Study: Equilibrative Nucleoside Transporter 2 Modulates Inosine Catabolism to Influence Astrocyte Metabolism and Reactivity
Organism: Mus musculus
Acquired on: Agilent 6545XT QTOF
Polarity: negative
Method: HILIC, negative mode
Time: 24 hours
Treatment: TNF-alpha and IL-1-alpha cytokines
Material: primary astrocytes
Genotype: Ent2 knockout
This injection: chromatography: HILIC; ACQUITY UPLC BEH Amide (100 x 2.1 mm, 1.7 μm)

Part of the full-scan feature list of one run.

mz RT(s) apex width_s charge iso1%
98.9 8 2.1e4 4 - -
83.0 8 8.9e2 5 - -
100.9 8 5.6e3 4 - -
85.0 9 5.1e2 3 - -
73.0 12 4.4e2 6 - -
695.3 48 8.9e2 2 - -
239.1 49 6.1e2 3 - -
220.9 49 5.0e3 1 - -
417.3 49 3.6e3 2 - -
222.9 49 2.9e3 2 - -
374.2 49 1.7e3 2 - -
293.2 49 1.2e3 3 - -
434.3 49 1.1e3 2 - -
165.0 49 8.9e2 2 - -
91.0 49 7.1e2 2 - -
389.3 50 6.3e4 2 1 13
59.0 50 3.2e4 2 - -
265.1 50 2.3e3 3 - -
102.0 52 5.0e2 14 - -
219.9 52 4.1e2 4 - -
215.9 53 4.1e3 5 - -
217.9 53 2.8e3 5 - -
198.9 53 2.2e3 4 - -
451.9 53 1.2e3 4 - -
449.9 53 8.2e2 4 - -
453.9 53 5.4e2 3 - -
283.3 54 2.4e3 2 - -
281.2 54 1.2e3 1 - -
255.2 55 1.1e4 2 1 13
322.8 55 1.3e3 6 - -
320.8 55 9.8e2 17 - -
324.8 55 4.8e2 4 - -
173.0 56 4.7e2 5 - -
217.0 57 5.1e2 8 - -
201.0 59 8.3e2 5 - -
157.0 60 5.7e2 9 - -
201.0 60 6.7e2 8 - -
338.8 63 4.8e2 13 - -
69.0 65 3.9e2 6 - -
215.9 72 1.7e3 6 - -
217.9 72 1.4e3 5 - -
198.9 72 1.1e3 5 - -
200.9 72 5.8e2 5 - -
222.9 72 8.1e3 6 - -
220.9 73 1.5e4 6 - -
236.9 73 2.9e3 5 - -
224.9 73 1.1e3 6 - -
83.0 73 1.7e5 6 - -
85.0 73 4.0e4 6 - -
69.0 73 2.6e3 6 - -
238.9 73 2.0e3 6 - -
201.0 73 7.4e2 7 - -
98.9 74 2.7e6 6 1 0
240.9 74 4.5e2 6 - -
77.0 74 2.4e3 6 - -
249.0 74 2.0e3 44 - -
283.3 74 8.2e2 4 - -
69.0 74 5.6e2 6 - -
67.0 75 7.1e3 6 - -
114.0 75 5.9e3 4 - -
103.0 75 2.7e3 6 - -
57.0 75 4.1e2 5 - -
217.0 75 3.8e2 5 - -
183.9 75 1.6e3 4 - -
185.9 75 5.1e2 2 - -
62.0 76 1.3e4 4 - -
255.2 76 2.6e3 4 1 20
59.0 76 1.0e3 5 - -
239.0 76 8.7e2 4 - -
95.0 76 5.1e2 6 - -
229.0 77 2.6e3 2 - -
199.2 77 1.9e3 2 - -
344.0 77 1.8e3 2 - -
143.1 77 2.2e3 1 - -
146.0 77 7.8e2 3 - -
75.0 78 7.6e3 2 - -
500.3 78 3.7e3 2 - -
134.0 78 1.2e3 2 - -
318.9 78 1.1e3 3 - -
316.9 78 1.8e3 2 - -
242.2 83 5.1e2 2 - -
78.9 88 1.1e3 7 - -
80.9 88 1.1e3 8 - -
229.0 88 4.8e2 7 - -
71.0 89 4.4e2 7 - -
344.0 90 8.5e2 7 - -
239.0 91 1.7e4 6 1 5
124.0 91 2.8e3 8 - -
130.0 91 2.3e3 8 - -
148.0 91 4.0e2 7 - -
80.0 91 6.8e2 8 - -
208.0 91 4.8e2 7 - -
134.0 101 3.0e3 10 - -
119.0 103 5.9e2 56 - -
141.0 104 1.3e3 15 - -
112.1 108 4.3e2 9 - -
93.0 109 1.4e4 8 1 6
135.0 109 2.6e3 3 - -
121.0 109 1.3e3 27 - -
227.1 109 8.1e2 5 - -
